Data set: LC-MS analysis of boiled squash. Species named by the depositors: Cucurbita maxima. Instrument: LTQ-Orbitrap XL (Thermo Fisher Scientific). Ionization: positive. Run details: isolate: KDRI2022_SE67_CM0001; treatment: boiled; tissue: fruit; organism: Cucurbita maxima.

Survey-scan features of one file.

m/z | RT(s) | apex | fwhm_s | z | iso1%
547.935 | 293 | 4.8e5 | 13 | 3 | 103
234.181 | 293 | 2.7e5 | 9 | - | -
562.838 | 293 | 1.9e5 | 26 | - | -
217.989 | 293 | 8.3e4 | 8 | - | -
144.982 | 293 | 7.9e4 | 20 | - | -
117.594 | 293 | 7.8e4 | 8 | - | -
141.959 | 295 | 2.8e5 | 26 | - | -
189.980 | 295 | 6.2e4 | 18 | - | -
127.123 | 295 | 5.8e4 | 8 | - | -
182.985 | 296 | 2.2e5 | 26 | - | -
411.705 | 298 | 9.3e4 | 13 | - | -
163.133 | 298 | 9.3e4 | 23 | - | -
437.345 | 298 | 5.8e4 | 21 | - | -
100.112 | 299 | 7.9e4 | 22 | - | -
199.029 | 299 | 6.0e4 | 23 | - | -
147.112 | 301 | 2.6e5 | 7 | - | -
173.030 | 301 | 7.2e4 | 23 | - | -
202.126 | 303 | 4.8e5 | 26 | 1 | 10
1146.754 | 303 | 4.2e5 | 18 | 1 | 71
247.184 | 303 | 2.2e5 | 28 | 1 | 10
132.004 | 303 | 1.9e5 | 23 | - | -
102.128 | 303 | 1.6e5 | 15 | - | -
204.027 | 303 | 1.1e5 | 20 | - | -
191.121 | 303 | 9.4e4 | 26 | - | -
235.175 | 303 | 8.6e4 | 22 | - | -
818.412 | 303 | 7.0e4 | 22 | 2 | 99
240.180 | 303 | 6.3e4 | 25 | - | -
176.032 | 303 | 6.2e4 | 20 | - | -
170.096 | 303 | 5.8e4 | 26 | 1 | 19
102.091 | 305 | 2.2e5 | 22 | - | -
131.081 | 305 | 1.9e5 | 7 | - | -
179.064 | 305 | 7.0e4 | 35 | - | -
391.284 | 306 | 1.5e5 | 25 | - | -
215.088 | 306 | 1.0e5 | 8 | - | -
235.176 | 306 | 1.0e5 | 17 | - | -
235.185 | 306 | 1.0e5 | 26 | 1 | 17
163.108 | 306 | 6.7e4 | 10 | - | -
551.351 | 306 | 6.2e4 | 18 | 2 | 77
146.165 | 306 | 5.9e4 | 19 | - | -
186.131 | 306 | 5.9e4 | 23 | - | -
133.097 | 308 | 4.8e5 | 8 | 1 | 5
540.612 | 308 | 2.7e5 | 15 | 3 | 67
293.218 | 308 | 2.6e5 | 8 | - | -
1101.696 | 308 | 1.6e5 | 22 | 1 | 70
129.102 | 308 | 1.2e5 | 10 | - | -
148.110 | 308 | 9.4e4 | 10 | - | -
137.132 | 308 | 5.9e4 | 26 | - | -
119.082 | 310 | 9.8e4 | 8 | - | -
309.165 | 311 | 3.5e5 | 10 | 1 | 10
156.077 | 311 | 3.4e5 | 5 | - | -
342.139 | 311 | 2.2e5 | 8 | - | -
161.128 | 311 | 1.4e5 | 12 | - | -
146.081 | 311 | 8.8e4 | 10 | - | -
262.176 | 311 | 6.5e4 | 8 | - | -
199.056 | 311 | 6.0e4 | 8 | - | -
164.074 | 313 | 3.2e5 | 8 | - | -
185.069 | 313 | 3.2e5 | 8 | - | -
261.156 | 313 | 1.8e5 | 6 | - | -
132.079 | 313 | 1.7e5 | 8 | - | -
147.117 | 313 | 9.5e4 | 12 | - | -
223.024 | 315 | 4.3e5 | 8 | - | -
169.037 | 315 | 3.1e5 | 9 | - | -
191.019 | 315 | 2.5e5 | 8 | - | -
829.393 | 315 | 1.8e5 | 8 | 2 | 79
131.079 | 315 | 1.2e5 | 8 | - | -
207.051 | 315 | 9.4e4 | 6 | - | -
374.916 | 316 | 5.0e5 | 6 | - | -
542.839 | 316 | 3.6e5 | 5 | - | -
626.800 | 316 | 3.4e5 | 6 | - | -
458.877 | 316 | 3.2e5 | 6 | - | -
647.237 | 316 | 2.1e5 | 17 | 1 | 31
274.981 | 316 | 2.0e5 | 6 | - | -
526.865 | 316 | 2.0e5 | 5 | - | -
292.953 | 316 | 2.0e5 | 6 | - | -
358.942 | 316 | 2.0e5 | 6 | - | -
390.947 | 316 | 1.9e5 | 6 | - | -
610.826 | 316 | 1.9e5 | 5 | - | -
208.991 | 316 | 1.8e5 | 8 | - | -
628.798 | 316 | 1.8e5 | 5 | - | -
376.914 | 316 | 1.5e5 | 5 | - | -
306.986 | 316 | 1.5e5 | 6 | - | -
442.903 | 316 | 1.4e5 | 5 | - | -
544.837 | 316 | 1.2e5 | 9 | - | -
157.080 | 316 | 1.2e5 | 9 | - | -
848.371 | 316 | 7.0e4 | 12 | 2 | 107
106.951 | 318 | 2.8e5 | 11 | - | -
710.761 | 318 | 1.3e5 | 11 | - | -
460.875 | 318 | 1.0e5 | 6 | - | -
712.760 | 318 | 9.1e4 | 11 | - | -
794.723 | 318 | 9.0e4 | 11 | - | -
694.787 | 318 | 8.7e4 | 9 | - | -
878.685 | 318 | 6.6e4 | 9 | - | -
380.872 | 319 | 1.6e5 | 6 | - | -
464.834 | 319 | 1.6e5 | 6 | - | -
548.795 | 319 | 1.3e5 | 6 | - | -
632.757 | 319 | 1.0e5 | 6 | - | -
287.162 | 319 | 9.6e4 | 21 | - | -
550.793 | 319 | 5.9e4 | 6 | - | -
638.605 | 321 | 5.4e5 | 6 | - | -
634.647 | 321 | 5.3e5 | 8 | - | -
364.791 | 321 | 4.7e5 | 8 | - | -
556.642 | 321 | 4.6e5 | 6 | - | -
196.868 | 321 | 4.5e5 | 8 | - | -
722.567 | 321 | 4.5e5 | 6 | - | -
448.752 | 321 | 3.8e5 | 6 | - | -
808.526 | 321 | 3.7e5 | 6 | - | -
806.529 | 321 | 3.6e5 | 6 | - | -
280.830 | 321 | 3.5e5 | 6 | - | -
724.565 | 321 | 3.5e5 | 6 | - | -
532.714 | 321 | 3.5e5 | 9 | - | -
616.675 | 321 | 3.1e5 | 8 | - | -
240.082 | 321 | 3.0e5 | 21 | - | -
640.603 | 321 | 3.0e5 | 6 | - | -
890.490 | 321 | 2.8e5 | 6 | - | -
892.488 | 321 | 2.4e5 | 6 | - | -
176.885 | 321 | 2.2e5 | 6 | - | -
784.598 | 321 | 1.8e5 | 8 | - | -
534.712 | 321 | 1.6e5 | 8 | - | -
702.635 | 321 | 1.6e5 | 8 | - | -
450.751 | 321 | 1.5e5 | 6 | - | -
974.452 | 321 | 1.5e5 | 6 | - | -
429.240 | 321 | 1.5e5 | 24 | - | -
468.722 | 321 | 1.3e5 | 6 | - | -
384.761 | 321 | 1.2e5 | 6 | - | -
366.789 | 321 | 1.1e5 | 6 | - | -
405.868 | 321 | 1.1e5 | 8 | - | -
792.553 | 321 | 8.4e4 | 6 | - | -
189.052 | 321 | 8.4e4 | 22 | - | -
489.829 | 321 | 8.3e4 | 8 | - | -
674.630 | 321 | 8.3e4 | 6 | - | -
573.790 | 321 | 8.0e4 | 6 | - | -
590.668 | 321 | 5.9e4 | 6 | - | -
800.572 | 322 | 5.2e5 | 8 | 1 | 20
718.609 | 322 | 4.6e5 | 8 | - | -
884.534 | 322 | 3.9e5 | 8 | 1 | 19
700.637 | 322 | 2.6e5 | 8 | - | -
970.493 | 322 | 2.5e5 | 9 | - | -
618.673 | 322 | 1.6e5 | 6 | - | -
868.560 | 322 | 1.5e5 | 8 | - | -
786.596 | 322 | 1.5e5 | 8 | - | -
636.645 | 322 | 1.4e5 | 8 | - | -
552.684 | 322 | 1.4e5 | 6 | - | -
720.606 | 322 | 1.3e5 | 8 | - | -
201.089 | 322 | 1.3e5 | 21 | - | -
952.521 | 322 | 1.3e5 | 8 | - | -
870.558 | 322 | 1.2e5 | 8 | - | -
245.115 | 322 | 1.1e5 | 21 | - | -
804.567 | 322 | 1.0e5 | 9 | - | -
888.528 | 322 | 9.5e4 | 8 | - | -
657.752 | 322 | 6.7e4 | 6 | - | -
184.019 | 322 | 6.4e4 | 21 | - | -
968.496 | 324 | 2.5e5 | 9 | - | -
1054.455 | 324 | 2.4e5 | 9 | - | -
360.833 | 324 | 2.4e5 | 9 | - | -
122.921 | 324 | 2.0e5 | 15 | - | -
1052.457 | 324 | 2.0e5 | 8 | - | -
1138.416 | 324 | 1.6e5 | 8 | - | -
1136.418 | 324 | 1.5e5 | 6 | - | -
840.574 | 324 | 1.4e5 | 9 | - | -
756.613 | 324 | 1.3e5 | 8 | - | -
714.632 | 324 | 1.2e5 | 6 | - | -
972.490 | 324 | 1.1e5 | 8 | - | -
1122.442 | 324 | 1.1e5 | 6 | - | -
883.554 | 324 | 1.0e5 | 6 | - | -
1036.483 | 324 | 1.0e5 | 8 | - | -
954.520 | 324 | 1.0e5 | 8 | - | -
209.105 | 324 | 1.0e5 | 19 | - | -
874.569 | 324 | 9.8e4 | 9 | - | -
715.631 | 324 | 9.7e4 | 6 | - | -
672.651 | 324 | 9.7e4 | 8 | - | -
799.592 | 324 | 9.2e4 | 6 | - | -
1140.415 | 324 | 9.1e4 | 8 | - | -
713.633 | 324 | 9.1e4 | 8 | - | -
832.587 | 324 | 9.0e4 | 9 | - | -
122.920 | 324 | 8.7e4 | 12 | - | -
1120.444 | 324 | 7.5e4 | 8 | - | -
1038.481 | 324 | 7.1e4 | 8 | - | -
671.652 | 324 | 6.9e4 | 8 | - | -
1056.452 | 324 | 6.8e4 | 8 | - | -
226.066 | 324 | 6.7e4 | 18 | - | -
630.670 | 324 | 6.6e4 | 8 | - | -
748.625 | 324 | 6.5e4 | 8 | - | -
426.822 | 324 | 6.4e4 | 12 | - | -
967.517 | 324 | 6.2e4 | 8 | - | -
694.680 | 325 | 5.5e5 | 6 | - | -
778.642 | 325 | 4.4e5 | 6 | - | -
294.843 | 325 | 4.4e5 | 7 | - | -
862.603 | 325 | 4.3e5 | 6 | - | -
612.717 | 325 | 3.4e5 | 6 | - | -
946.565 | 325 | 3.3e5 | 6 | - | -
798.611 | 325 | 3.2e5 | 6 | - | -
444.794 | 325 | 3.2e5 | 6 | - | -
696.678 | 325 | 3.1e5 | 6 | - | -
780.640 | 325 | 3.0e5 | 6 | - | -
864.601 | 325 | 2.9e5 | 6 | - | -
966.534 | 325 | 2.6e5 | 6 | - | -
948.563 | 325 | 2.4e5 | 6 | - | -
871.590 | 325 | 2.3e5 | 9 | - | -
1032.524 | 325 | 2.3e5 | 6 | - | -
1030.526 | 325 | 2.2e5 | 6 | - | -
276.871 | 325 | 2.1e5 | 15 | - | -
378.805 | 325 | 1.7e5 | 7 | - | -
669.673 | 325 | 1.5e5 | 6 | - | -
1116.486 | 325 | 1.5e5 | 6 | - | -
126.921 | 325 | 1.4e5 | 9 | - | -
788.627 | 325 | 1.2e5 | 6 | - | -
678.706 | 325 | 9.4e4 | 11 | - | -
782.638 | 325 | 7.8e4 | 11 | - | -
594.745 | 325 | 7.5e4 | 12 | - | -
510.783 | 325 | 6.8e4 | 12 | - | -
194.033 | 327 | 5.9e5 | 18 | - | -
1046.500 | 327 | 5.8e5 | 6 | 1 | 37
231.988 | 327 | 5.8e5 | 16 | - | -
546.727 | 327 | 5.4e5 | 7 | - | -
315.950 | 327 | 4.2e5 | 7 | - | -
882.573 | 327 | 3.6e5 | 6 | - | -
1132.460 | 327 | 3.6e5 | 6 | - | -
714.650 | 327 | 3.5e5 | 7 | - | -
462.766 | 327 | 3.4e5 | 7 | - | -
399.911 | 327 | 3.4e5 | 7 | - | -
651.795 | 327 | 3.4e5 | 7 | - | -
630.689 | 327 | 3.3e5 | 7 | - | -
567.834 | 327 | 3.2e5 | 7 | - | -
838.595 | 327 | 2.8e5 | 6 | - | -
1130.462 | 327 | 2.7e5 | 6 | - | -
483.873 | 327 | 2.7e5 | 7 | - | -
752.635 | 327 | 2.6e5 | 6 | - | -
1050.496 | 327 | 2.4e5 | 6 | - | -
754.633 | 327 | 2.3e5 | 6 | - | -
735.757 | 327 | 2.1e5 | 6 | - | -
1006.518 | 327 | 1.8e5 | 6 | - | -
210.882 | 327 | 1.7e5 | 10 | - | -
653.793 | 327 | 1.7e5 | 7 | - | -
691.801 | 327 | 1.3e5 | 7 | - | -
819.719 | 327 | 1.2e5 | 6 | - | -
523.877 | 327 | 1.1e5 | 7 | - | -
670.672 | 327 | 1.1e5 | 7 | - | -
607.839 | 327 | 1.1e5 | 7 | - | -
156.150 | 327 | 1.1e5 | 6 | - | -
192.910 | 327 | 1.1e5 | 14 | - | -
234.037 | 327 | 9.8e4 | 18 | - | -
401.909 | 327 | 8.6e4 | 11 | - | -
168.930 | 327 | 8.1e4 | 9 | - | -
838.761 | 328 | 3.3e5 | 6 | - | -
145.145 | 328 | 2.8e5 | 4 | - | -
271.993 | 328 | 2.4e5 | 12 | - | -
355.955 | 328 | 1.9e5 | 9 | - | -
311.077 | 328 | 1.6e5 | 12 | - | -
439.916 | 328 | 1.6e5 | 9 | - | -
420.910 | 328 | 1.5e5 | 6 | - | -
570.902 | 328 | 1.5e5 | 7 | - | -
410.985 | 328 | 1.1e5 | 9 | - | -
501.979 | 328 | 1.1e5 | 7 | - | -
669.902 | 328 | 9.3e4 | 6 | - | -
460.864 | 328 | 8.3e4 | 7 | - | -
188.176 | 328 | 8.1e4 | 9 | - | -
756.797 | 330 | 3.9e5 | 6 | - | -
172.037 | 330 | 3.5e5 | 6 | - | -
225.207 | 330 | 3.4e5 | 4 | - | -
840.759 | 330 | 3.1e5 | 4 | - | -
284.137 | 330 | 2.6e5 | 4 | - | -
851.140 | 330 | 2.0e5 | 7 | - | -
418.018 | 330 | 1.9e5 | 7 | - | -
299.034 | 330 | 1.5e5 | 6 | - | -
486.941 | 330 | 1.5e5 | 6 | - | -
402.979 | 330 | 1.3e5 | 6 | - | -
609.260 | 331 | 3.1e5 | 4 | - | -
511.060 | 331 | 3.0e5 | 7 | - | -
389.184 | 331 | 2.4e5 | 4 | - | -
380.062 | 331 | 1.9e5 | 9 | - | -
549.016 | 331 | 1.6e5 | 6 | - | -
158.092 | 331 | 1.0e5 | 6 | - | -
632.978 | 331 | 9.6e4 | 6 | - | -
170.092 | 331 | 9.1e4 | 9 | - | -
116.071 | 331 | 8.6e4 | 7 | - | -
473.104 | 333 | 5.9e5 | 6 | 1 | 11
342.106 | 333 | 3.6e5 | 7 | - | -
182.165 | 333 | 1.3e5 | 6 | - | -
518.171 | 333 | 9.4e4 | 6 | - | -
356.119 | 333 | 7.3e4 | 6 | - | -
106.050 | 334 | 4.4e5 | 4 | - | -
435.149 | 334 | 3.8e5 | 7 | - | -
174.886 | 334 | 3.1e5 | 6 | - | -
311.042 | 334 | 2.3e5 | 6 | - | -
160.084 | 334 | 2.3e5 | 6 | - | -
311.052 | 334 | 2.2e5 | 6 | - | -
366.959 | 334 | 2.0e5 | 6 | - | -
158.003 | 334 | 1.9e5 | 6 | - | -
338.947 | 334 | 1.5e5 | 6 | - | -
143.574 | 334 | 1.4e5 | 6 | - | -
151.079 | 334 | 1.2e5 | 7 | - | -
465.159 | 334 | 1.2e5 | 6 | - | -
152.579 | 334 | 1.1e5 | 6 | - | -
1029.291 | 334 | 9.9e4 | 4 | - | -
143.056 | 334 | 9.4e4 | 6 | - | -
318.129 | 334 | 6.3e4 | 9 | - | -
1003.394 | 334 | 6.0e4 | 6 | - | -
247.140 | 334 | 5.7e4 | 7 | - | -
329.003 | 336 | 4.4e5 | 6 | - | -
679.065 | 336 | 4.0e5 | 6 | - | -
679.288 | 336 | 3.5e5 | 6 | - | -
198.124 | 336 | 3.5e5 | 6 | - | -
175.144 | 336 | 3.0e5 | 6 | - | -
434.925 | 336 | 2.3e5 | 6 | - | -
102.091 | 336 | 2.3e5 | 7 | - | -
286.140 | 336 | 1.9e5 | 6 | - | -
118.086 | 336 | 1.6e5 | 6 | - | -
373.029 | 336 | 1.2e5 | 7 | - | -
803.162 | 336 | 1.2e5 | 4 | - | -
841.119 | 336 | 1.2e5 | 6 | - | -
359.014 | 336 | 1.2e5 | 7 | - | -
1047.302 | 336 | 1.1e5 | 6 | - | -
159.076 | 336 | 8.8e4 | 7 | - | -
596.978 | 336 | 8.4e4 | 6 | - | -
829.282 | 336 | 8.1e4 | 6 | - | -
811.272 | 336 | 7.9e4 | 6 | - | -
466.203 | 336 | 7.5e4 | 7 | - | -
741.174 | 336 | 7.0e4 | 10 | - | -
550.234 | 337 | 4.5e5 | 7 | - | -
243.026 | 337 | 4.0e5 | 12 | - | -
517.012 | 337 | 3.9e5 | 6 | - | -
522.202 | 337 | 3.7e5 | 7 | - | -
219.026 | 337 | 3.4e5 | 10 | - | -
1006.346 | 337 | 2.0e5 | 4 | 1 | 38
142.026 | 337 | 1.7e5 | 7 | - | -
468.111 | 337 | 1.5e5 | 4 | - | -
559.023 | 337 | 1.3e5 | 9 | - | -
605.018 | 337 | 1.3e5 | 10 | - | -
247.184 | 337 | 1.2e5 | 18 | - | -
580.208 | 337 | 1.2e5 | 6 | - | -
927.259 | 337 | 1.2e5 | 10 | - | -
671.120 | 337 | 1.1e5 | 6 | - | -
237.109 | 337 | 1.1e5 | 6 | - | -
225.016 | 337 | 1.0e5 | 10 | - | -
273.037 | 337 | 7.8e4 | 12 | - | -
780.217 | 337 | 7.5e4 | 6 | - | -
207.005 | 337 | 7.4e4 | 12 | - | -
358.134 | 337 | 5.9e4 | 9 | - | -
336.069 | 337 | 5.7e4 | 6 | - | -
366.079 | 338 | 6.0e5 | 7 | 1 | 12
171.017 | 338 | 5.0e5 | 10 | - | -
418.155 | 338 | 4.4e5 | 6 | - | -
432.171 | 338 | 3.8e5 | 7 | - | -
261.037 | 338 | 3.5e5 | 12 | - | -
685.240 | 338 | 2.8e5 | 7 | 1 | 27
306.095 | 338 | 2.5e5 | 13 | - | -
160.060 | 338 | 1.9e5 | 7 | - | -
365.105 | 338 | 1.8e5 | 9 | - | -
268.103 | 338 | 1.6e5 | 21 | - | -
484.142 | 338 | 1.5e5 | 6 | - | -
934.325 | 338 | 1.4e5 | 7 | - | -
294.264 | 338 | 1.1e5 | 27 | - | -
335.074 | 338 | 1.0e5 | 9 | - | -
103.087 | 338 | 7.8e4 | 6 | - | -
702.266 | 338 | 7.5e4 | 4 | - | -
707.222 | 338 | 7.3e4 | 7 | - | -
479.056 | 338 | 6.2e4 | 7 | - | -
874.340 | 338 | 6.0e4 | 7 | - | -
783.217 | 340 | 3.2e5 | 7 | 1 | 26
961.336 | 340 | 2.8e5 | 7 | 1 | 33
844.293 | 340 | 2.1e5 | 12 | 1 | 32
513.133 | 340 | 1.6e5 | 9 | - | -
467.127 | 340 | 1.3e5 | 7 | - | -
1146.754 | 340 | 1.1e5 | 14 | 1 | 107
396.090 | 340 | 9.7e4 | 9 | - | -
708.196 | 340 | 6.2e4 | 7 | - | -
134.058 | 341 | 5.0e5 | 6 | - | -
423.101 | 341 | 3.8e5 | 9 | - | -
772.272 | 341 | 3.5e5 | 7 | 1 | 29
265.114 | 341 | 3.5e5 | 6 | 1 | 11
140.011 | 341 | 2.9e5 | 12 | - | -
328.008 | 341 | 1.2e5 | 10 | - | -
555.143 | 341 | 8.4e4 | 9 | - | -
735.207 | 341 | 7.9e4 | 7 | - | -
765.206 | 343 | 4.9e5 | 9 | 1 | 23
181.071 | 343 | 3.4e5 | 14 | - | -
164.055 | 343 | 1.8e5 | 9 | - | -
699.116 | 343 | 1.7e5 | 9 | 1 | 19
309.997 | 343 | 1.6e5 | 15 | - | -
684.256 | 343 | 1.5e5 | 8 | 1 | 21
651.209 | 343 | 1.3e5 | 8 | - | -
277.139 | 343 | 1.2e5 | 8 | - | -
326.011 | 343 | 1.1e5 | 10 | - | -
458.187 | 343 | 7.2e4 | 6 | - | -
782.256 | 343 | 6.9e4 | 14 | - | -
712.287 | 344 | 3.9e5 | 11 | 1 | 31
247.129 | 344 | 2.9e5 | 6 | - | -
216.063 | 344 | 2.5e5 | 9 | - | -
649.219 | 344 | 1.6e5 | 9 | - | -
962.320 | 344 | 1.2e5 | 14 | 1 | 39
736.191 | 344 | 1.2e5 | 12 | - | -
453.112 | 344 | 1.1e5 | 9 | - | -
818.277 | 344 | 7.5e4 | 8 | - | -
424.085 | 346 | 4.1e5 | 6 | - | -
135.042 | 346 | 2.5e5 | 8 | - | -
652.193 | 346 | 2.0e5 | 6 | 1 | 27
266.098 | 346 | 1.9e5 | 6 | - | -
306.058 | 346 | 1.3e5 | 8 | - | -
556.127 | 346 | 1.2e5 | 8 | - | -
454.095 | 346 | 1.2e5 | 9 | - | -
